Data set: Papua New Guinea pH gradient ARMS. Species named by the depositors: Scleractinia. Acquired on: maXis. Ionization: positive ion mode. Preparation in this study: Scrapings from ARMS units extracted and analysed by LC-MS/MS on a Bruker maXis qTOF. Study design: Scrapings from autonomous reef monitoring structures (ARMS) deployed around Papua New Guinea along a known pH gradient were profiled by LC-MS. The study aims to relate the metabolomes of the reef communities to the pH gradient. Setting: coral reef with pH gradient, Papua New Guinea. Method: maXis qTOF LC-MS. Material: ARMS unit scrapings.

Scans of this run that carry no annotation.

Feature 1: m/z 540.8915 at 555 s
#mass | rel. int.
129.988 | 13
135.002 | 12
148.932 | 7
158.958 | 12
173.082 | 14
187.033 | 12
197.977 | 12
200.953 | 100
202.237 | 5
222.887 | 10
226.950 | 22
242.943 | 11
267.191 | 8
269.862 | 8
271.041 | 12
297.292 | 11
336.850 | 10
407.117 | 11
428.802 | 7
434.893 | 12
497.310 | 8
535.054 | 8
537.621 | 12
538.238 | 11
538.342 | 14
538.374 | 9
539.353 | 7

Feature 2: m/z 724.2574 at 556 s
#mass | rel. int.
150.932 | 5
158.960 | 5
200.959 | 3
226.953 | 9
227.954 | 5
268.934 | 5
293.212 | 4
309.126 | 4
336.932 | 7
344.907 | 4
353.116 | 4
359.024 | 5
362.926 | 3
388.843 | 3
393.294 | 3
413.280 | 5
430.885 | 3
453.088 | 4
497.687 | 4
582.473 | 3
589.381 | 3
592.879 | 3
643.292 | 3
667.229 | 3
672.906 | 4
677.089 | 3
683.120 | 5
683.228 | 100
683.849 | 3
684.238 | 39
685.232 | 49
686.226 | 18
686.414 | 3
687.249 | 6
688.776 | 4
721.507 | 3

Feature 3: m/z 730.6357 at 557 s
#mass | rel. int.
158.974 | 11
184.073 | 12
200.952 | 9
202.990 | 11
226.951 | 35
256.921 | 12
264.929 | 12
280.899 | 12
281.182 | 13
362.921 | 10
388.844 | 15
392.127 | 9
393.296 | 100
394.300 | 20
394.400 | 15
411.191 | 9
415.192 | 12
434.337 | 13
454.932 | 9
472.888 | 12
486.943 | 11
497.301 | 10
514.886 | 14
515.871 | 11
525.115 | 11
525.271 | 11
556.855 | 12
558.888 | 10
570.897 | 9
685.223 | 10
685.380 | 9
686.233 | 36
686.331 | 10
688.246 | 10
727.555 | 13
728.576 | 12

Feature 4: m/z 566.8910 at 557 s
#mass | rel. int.
90.979 | 8
97.061 | 8
107.083 | 10
124.999 | 7
132.093 | 6
144.097 | 9
149.092 | 7
158.964 | 50
196.092 | 7
204.149 | 5
211.094 | 6
225.940 | 4
226.952 | 100
227.103 | 6
227.956 | 11
228.950 | 7
233.006 | 7
242.934 | 5
244.118 | 5
265.124 | 6
294.209 | 6
294.868 | 4
303.220 | 6
327.211 | 6
341.097 | 7
347.196 | 7
360.236 | 7
365.205 | 5
388.295 | 6
392.419 | 6
392.904 | 5
435.218 | 6
438.441 | 5
476.357 | 4
511.358 | 5
565.387 | 6

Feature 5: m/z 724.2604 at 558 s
#mass | rel. int.
120.006 | 8
158.963 | 11
176.936 | 14
200.951 | 10
216.923 | 11
226.954 | 11
242.928 | 10
284.913 | 8
336.929 | 11
337.205 | 10
362.931 | 12
385.233 | 9
386.235 | 12
394.315 | 11
401.260 | 11
406.953 | 9
413.281 | 13
430.927 | 15
440.206 | 11
451.248 | 8
465.217 | 10
476.857 | 9
498.905 | 9
506.307 | 9
540.884 | 15
589.213 | 9
608.871 | 10
608.916 | 9
634.886 | 9
654.313 | 9
683.235 | 100
684.250 | 21
685.240 | 67
686.244 | 13
687.221 | 8
699.358 | 8

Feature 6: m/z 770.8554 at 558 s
#mass | rel. int.
151.028 | 8
158.961 | 10
200.952 | 9
202.996 | 11
226.953 | 100
227.135 | 9
227.959 | 13
243.944 | 15
294.937 | 11
301.107 | 9
310.921 | 7
356.908 | 7
362.854 | 7
362.926 | 53
363.932 | 10
399.250 | 13
413.269 | 8
422.888 | 6
430.861 | 14
430.916 | 33
431.923 | 8
432.933 | 9
437.184 | 9
437.259 | 12
447.906 | 8
487.221 | 10
498.889 | 13
515.909 | 11
566.885 | 10
624.871 | 11
653.464 | 7
701.317 | 8
712.513 | 10
728.185 | 8
765.101 | 9
768.603 | 8

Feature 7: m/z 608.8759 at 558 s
#mass | rel. int.
119.086 | 14
129.986 | 9
158.967 | 9
174.938 | 7
197.977 | 9
200.953 | 100
201.948 | 8
202.042 | 7
211.097 | 7
211.876 | 7
226.957 | 10
227.957 | 7
228.953 | 12
243.950 | 8
259.935 | 8
265.964 | 7
270.972 | 6
305.230 | 8
336.922 | 13
343.199 | 9
358.994 | 10
375.932 | 7
388.860 | 6
393.307 | 12
397.811 | 9
398.868 | 6
404.912 | 11
407.154 | 6
424.982 | 11
446.904 | 7
455.103 | 6
511.997 | 6
531.856 | 8
543.355 | 10
605.483 | 6
606.654 | 7

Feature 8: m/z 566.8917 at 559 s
#mass | rel. int.
45.982 | 8
93.068 | 7
107.084 | 11
121.101 | 7
123.119 | 8
133.103 | 8
145.100 | 6
158.965 | 53
160.125 | 8
169.099 | 8
171.105 | 8
175.141 | 9
183.110 | 7
185.135 | 8
186.135 | 8
187.150 | 7
195.117 | 9
209.131 | 8
223.151 | 8
225.169 | 6
226.173 | 7
226.953 | 100
227.953 | 8
247.146 | 6
252.196 | 7
275.178 | 7
294.922 | 8
296.205 | 9
314.027 | 7
314.210 | 9
362.903 | 7
362.941 | 7
362.983 | 9
393.291 | 7
435.450 | 8
471.267 | 8

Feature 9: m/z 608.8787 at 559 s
#mass | rel. int.
109.097 | 11
129.991 | 15
158.026 | 8
158.963 | 10
189.096 | 10
196.131 | 10
200.952 | 100
201.961 | 11
219.179 | 12
226.957 | 20
243.944 | 13
249.153 | 11
268.951 | 10
270.978 | 12
280.902 | 12
286.174 | 9
287.175 | 9
292.075 | 11
311.956 | 8
336.930 | 45
341.306 | 6
347.203 | 9
366.998 | 10
384.164 | 13
388.969 | 8
404.912 | 9
440.260 | 6
456.292 | 7
476.896 | 13
514.887 | 7
515.922 | 8
519.567 | 5
576.394 | 12
606.384 | 10
606.452 | 7
606.658 | 8

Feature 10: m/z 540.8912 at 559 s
#mass | rel. int.
108.006 | 9
120.004 | 8
135.000 | 5
158.964 | 10
173.077 | 9
200.953 | 100
202.962 | 7
217.113 | 12
226.956 | 12
227.957 | 9
236.244 | 6
243.937 | 7
265.974 | 11
266.216 | 4
268.951 | 7
270.987 | 7
299.131 | 10
311.942 | 8
335.923 | 8
336.931 | 19
337.934 | 10
339.301 | 4
354.367 | 13
363.886 | 6
371.181 | 9
378.943 | 7
379.889 | 8
404.925 | 9
405.926 | 9
407.198 | 5
451.256 | 7
466.849 | 9
475.380 | 5
537.622 | 7
538.466 | 8
539.325 | 6

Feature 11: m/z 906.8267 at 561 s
#mass | rel. int.
158.966 | 15
226.951 | 96
242.927 | 17
294.948 | 42
352.913 | 16
362.930 | 62
363.945 | 17
385.208 | 19
424.016 | 10
430.918 | 100
431.937 | 9
437.319 | 13
449.184 | 16
485.871 | 17
498.899 | 34
538.616 | 11
564.858 | 14
566.893 | 39
570.895 | 9
598.838 | 8
620.825 | 18
624.868 | 10
634.881 | 19
635.896 | 15
668.914 | 8
676.849 | 13
702.715 | 7
702.881 | 22
728.514 | 8
769.866 | 12
802.993 | 21
836.283 | 14
838.817 | 13
852.807 | 14
897.841 | 16
904.562 | 9

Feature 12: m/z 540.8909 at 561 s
#mass | rel. int.
129.985 | 11
132.993 | 9
158.965 | 13
173.076 | 11
181.084 | 17
200.951 | 100
207.881 | 10
226.951 | 7
227.954 | 12
242.936 | 14
252.885 | 11
259.953 | 8
265.965 | 10
268.927 | 10
270.987 | 13
309.040 | 12
343.182 | 7
349.199 | 9
355.059 | 9
357.196 | 6
537.610 | 8
539.198 | 10
539.355 | 11

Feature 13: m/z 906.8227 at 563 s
#mass | rel. int.
114.926 | 8
158.965 | 14
211.036 | 11
226.948 | 23
227.960 | 11
354.085 | 15
361.771 | 8
362.853 | 8
362.927 | 45
363.928 | 27
379.923 | 9
430.911 | 100
431.912 | 9
432.919 | 9
450.300 | 10
498.896 | 44
498.966 | 8
499.887 | 13
531.895 | 11
558.862 | 11
566.890 | 19
575.199 | 11
599.872 | 8
608.889 | 10
634.882 | 10
638.852 | 8
702.873 | 15
770.857 | 10
796.810 | 10
820.590 | 11
832.698 | 9
836.671 | 9
862.537 | 13
880.836 | 17
895.841 | 13
904.582 | 11

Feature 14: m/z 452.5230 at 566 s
#mass | rel. int.
158.970 | 16
173.074 | 12
201.154 | 6
214.254 | 14
229.269 | 11
249.919 | 17
251.091 | 8
371.165 | 9
372.170 | 13
385.252 | 9
411.324 | 12
414.275 | 5
432.038 | 17
452.520 | 100

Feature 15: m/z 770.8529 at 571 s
#mass | rel. int.
90.977 | 8
158.968 | 11
184.069 | 9
195.100 | 9
216.925 | 8
226.953 | 100
226.989 | 6
227.953 | 13
242.931 | 7
243.934 | 8
253.874 | 7
280.892 | 7
294.938 | 23
310.934 | 6
329.230 | 7
362.872 | 6
362.926 | 51
363.932 | 19
365.135 | 9
368.173 | 6
393.297 | 15
401.231 | 7
413.257 | 12
414.276 | 6
429.877 | 9
430.913 | 62
434.893 | 8
481.355 | 6
566.884 | 6
626.821 | 7
648.911 | 7
700.493 | 7
709.503 | 8
711.699 | 8
713.495 | 7
768.566 | 10

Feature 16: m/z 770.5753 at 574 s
#mass | rel. int.
115.046 | 3
158.963 | 17
200.945 | 4
226.951 | 55
228.955 | 4
294.940 | 17
294.980 | 3
297.974 | 3
334.209 | 4
336.914 | 4
362.928 | 20
362.986 | 4
363.930 | 4
382.289 | 4
399.224 | 6
413.259 | 4
414.263 | 5
418.368 | 4
430.917 | 33
430.996 | 4
431.924 | 5
443.941 | 4
466.379 | 6
479.030 | 5
498.891 | 9
545.145 | 5
558.887 | 3
566.890 | 6
575.174 | 5
611.410 | 6
634.873 | 5
659.836 | 4
756.442 | 5
767.610 | 4
768.300 | 5
770.572 | 100

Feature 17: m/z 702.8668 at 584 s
#mass | rel. int.
158.963 | 18
176.894 | 5
180.967 | 6
181.085 | 5
199.993 | 5
200.954 | 6
219.064 | 6
226.953 | 100
227.954 | 12
228.955 | 5
230.035 | 4
294.941 | 24
295.938 | 5
328.891 | 4
333.134 | 4
362.845 | 4
362.928 | 30
365.265 | 4
368.876 | 4
378.924 | 5
394.871 | 5
428.933 | 5
430.852 | 4
430.917 | 16
431.927 | 5
439.224 | 5
441.300 | 4
444.831 | 4
459.307 | 4
466.545 | 6
498.904 | 6
552.919 | 5
566.901 | 6
597.195 | 4
638.878 | 5
702.866 | 6

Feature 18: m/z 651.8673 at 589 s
#mass | rel. int.
123.044 | 13
158.966 | 35
200.955 | 18
201.954 | 15
216.975 | 11
226.951 | 100
228.947 | 14
242.929 | 19
243.941 | 69
263.128 | 14
283.983 | 12
310.912 | 14
311.008 | 15
311.928 | 26
313.040 | 10
328.898 | 10
329.237 | 16
335.230 | 15
336.916 | 11
359.046 | 13
362.924 | 16
382.290 | 18
383.146 | 14
392.864 | 17
404.916 | 33
417.234 | 12
451.264 | 11
454.814 | 11
465.225 | 11
472.911 | 17
489.138 | 11
491.288 | 9
519.254 | 13
567.835 | 10
600.492 | 11
649.460 | 18

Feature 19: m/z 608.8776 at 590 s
#mass | rel. int.
90.975 | 10
114.864 | 9
158.967 | 11
174.945 | 9
197.973 | 7
200.951 | 100
200.987 | 7
201.233 | 10
201.960 | 8
226.950 | 37
242.940 | 8
249.149 | 6
249.174 | 8
251.170 | 8
268.941 | 6
270.981 | 9
290.102 | 9
294.933 | 12
306.904 | 10
327.091 | 6
335.400 | 10
336.925 | 23
339.092 | 6
366.902 | 7
403.314 | 8
404.909 | 13
445.372 | 9
446.912 | 11
472.906 | 8
569.433 | 6
577.387 | 8
582.856 | 7
582.899 | 7
605.867 | 8
606.642 | 6
607.323 | 8

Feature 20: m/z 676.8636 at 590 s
#mass | rel. int.
158.965 | 16
159.966 | 13
184.077 | 17
200.949 | 100
226.950 | 45
227.960 | 20
265.962 | 14
266.960 | 19
268.934 | 15
270.979 | 17
294.941 | 19
336.924 | 99
338.923 | 17
343.194 | 17
362.921 | 33
393.309 | 15
394.297 | 15
402.951 | 13
404.920 | 69
430.918 | 30
438.927 | 14
447.904 | 20
466.522 | 15
467.534 | 15
469.929 | 23
472.904 | 25
474.960 | 14
498.905 | 15
522.987 | 15
540.360 | 15
540.807 | 15
540.897 | 27
542.875 | 16
582.856 | 15
650.864 | 16
674.543 | 14

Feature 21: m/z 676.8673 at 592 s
#mass | rel. int.
129.990 | 12
158.968 | 16
174.935 | 11
184.076 | 24
197.977 | 14
200.953 | 17
226.950 | 52
227.949 | 12
242.919 | 13
243.934 | 13
247.829 | 13
265.965 | 22
269.993 | 13
311.932 | 12
317.181 | 13
333.938 | 11
336.929 | 100
336.996 | 16
340.347 | 11
363.936 | 11
377.225 | 13
404.914 | 66
430.908 | 16
469.929 | 12
472.915 | 31
498.911 | 13
541.880 | 14
570.865 | 11
583.878 | 22
605.899 | 13
607.919 | 12
609.800 | 12
642.420 | 12
674.356 | 12
674.509 | 14
674.567 | 12

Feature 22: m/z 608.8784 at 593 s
#mass | rel. int.
129.993 | 6
150.132 | 10
158.968 | 8
173.085 | 9
174.957 | 9
197.978 | 12
198.948 | 10
200.953 | 100
202.929 | 8
226.951 | 37
243.944 | 6
265.963 | 39
266.971 | 8
270.979 | 8
271.969 | 6
294.946 | 7
295.949 | 7
301.211 | 9
306.898 | 9
336.927 | 21
337.940 | 9
338.928 | 12
339.049 | 8
340.902 | 8
362.934 | 6
363.928 | 11
378.926 | 9
404.909 | 9
447.910 | 8
514.888 | 9
540.895 | 9
541.251 | 11
543.508 | 8
546.426 | 6
569.402 | 5
606.414 | 10

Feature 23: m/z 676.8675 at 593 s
#mass | rel. int.
54.079 | 10
76.970 | 15
158.962 | 21
184.072 | 18
200.953 | 100
226.951 | 52
227.952 | 8
228.827 | 11
242.919 | 9
243.947 | 11
246.146 | 9
265.959 | 13
268.935 | 11
268.974 | 11
303.942 | 9
310.942 | 10
311.300 | 10
329.010 | 12
336.928 | 57
337.935 | 10
362.267 | 10
362.929 | 22
364.939 | 10
378.901 | 9
381.929 | 9
390.994 | 10
404.915 | 16
409.024 | 8
421.216 | 10
434.874 | 9
448.391 | 8
472.900 | 12
476.896 | 12
491.355 | 9
566.869 | 10
645.329 | 9

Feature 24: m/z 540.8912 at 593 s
#mass | rel. int.
107.969 | 7
122.981 | 7
129.981 | 7
135.002 | 6
158.965 | 19
174.930 | 7
174.954 | 15
197.982 | 8
200.953 | 100
201.205 | 4
201.951 | 3
202.971 | 9
203.053 | 4
226.955 | 9
252.883 | 8
252.975 | 5
265.974 | 7
270.972 | 6
279.201 | 6
292.886 | 7
310.928 | 5
339.075 | 7
397.883 | 6
407.897 | 4
427.168 | 5
439.238 | 4
445.248 | 7
476.180 | 7
485.396 | 8
525.391 | 4
538.620 | 3

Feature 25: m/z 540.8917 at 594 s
#mass | rel. int.
107.988 | 5
130.027 | 7
135.038 | 25
159.001 | 28
174.996 | 8
179.109 | 11
201.001 | 100
201.056 | 3
202.011 | 11
202.115 | 4
203.073 | 10
227.008 | 22
228.012 | 8
238.969 | 6
252.962 | 7
255.180 | 7
266.035 | 10
271.038 | 6
293.242 | 8
295.010 | 9
299.123 | 7
310.999 | 8
337.005 | 6
385.396 | 8
393.393 | 6
402.309 | 7
405.441 | 8
410.890 | 4
411.221 | 6
471.457 | 6
499.402 | 6
502.793 | 6
537.736 | 7

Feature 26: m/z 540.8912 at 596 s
#mass | rel. int.
131.050 | 9
135.065 | 47
159.039 | 21
175.037 | 12
176.042 | 18
177.063 | 13
198.074 | 13
201.049 | 100
202.050 | 14
203.152 | 14
227.059 | 39
242.827 | 21
243.044 | 19
245.068 | 20
256.253 | 16
266.082 | 11
287.095 | 10
292.031 | 12
311.079 | 16
314.028 | 9
319.327 | 9
339.313 | 14
368.085 | 13
421.061 | 15
442.427 | 12
475.541 | 9
497.529 | 8
499.520 | 10
538.649 | 15
538.829 | 20

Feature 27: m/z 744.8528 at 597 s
#mass | rel. int.
159.040 | 18
198.077 | 13
201.049 | 100
201.074 | 20
202.052 | 14
227.062 | 55
243.034 | 16
245.046 | 14
261.032 | 15
266.090 | 15
269.088 | 18
295.066 | 18
305.326 | 19
336.023 | 19
337.086 | 87
338.081 | 16
339.088 | 24
363.091 | 30
379.100 | 20
380.100 | 28
405.108 | 34
406.097 | 15
431.118 | 17
432.132 | 13
447.115 | 16
465.454 | 20
473.120 | 34
475.145 | 13
481.768 | 18
541.159 | 22
542.067 | 17
567.156 | 19
583.139 | 19
652.140 | 17
677.893 | 20
742.702 | 16

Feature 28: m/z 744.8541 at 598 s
#mass | rel. int.
91.000 | 14
201.001 | 19
227.005 | 61
228.009 | 15
243.990 | 12
244.984 | 14
251.184 | 13
266.028 | 13
270.049 | 16
271.041 | 13
295.003 | 18
337.007 | 42
363.016 | 14
380.020 | 21
387.115 | 19
402.034 | 23
405.007 | 20
431.007 | 13
437.310 | 13
437.985 | 14
470.032 | 30
472.959 | 13
473.012 | 100
473.938 | 13
475.838 | 13
479.348 | 14
526.936 | 14
538.037 | 14
541.006 | 22
567.023 | 12
609.029 | 36
611.077 | 15
613.254 | 18
652.074 | 19
680.987 | 13
714.997 | 14

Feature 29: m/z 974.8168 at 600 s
#mass | rel. int.
90.975 | 13
135.057 | 18
158.963 | 18
174.937 | 15
226.951 | 100
244.926 | 14
362.926 | 85
404.923 | 13
430.909 | 40
431.922 | 21
432.923 | 26
464.451 | 14
496.249 | 17
498.901 | 67
499.898 | 15
501.913 | 13
524.312 | 15
554.169 | 14
566.890 | 69
594.852 | 13
595.007 | 15
633.145 | 15
634.868 | 33
634.914 | 14
635.410 | 13
636.876 | 20
668.174 | 13
701.862 | 19
702.858 | 15
703.118 | 13
705.875 | 15
770.857 | 18
809.879 | 13
838.832 | 18
838.911 | 20
974.826 | 13

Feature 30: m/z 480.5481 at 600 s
#mass | rel. int.
129.999 | 6
134.999 | 7
158.975 | 9
165.170 | 11
226.954 | 8
239.093 | 12
242.284 | 17
257.160 | 3
276.228 | 7
285.140 | 6
341.202 | 8
343.135 | 8
343.223 | 11
347.024 | 6
407.699 | 4
467.187 | 10
477.559 | 3
477.947 | 4
478.269 | 8
478.512 | 7
478.543 | 9
480.553 | 100
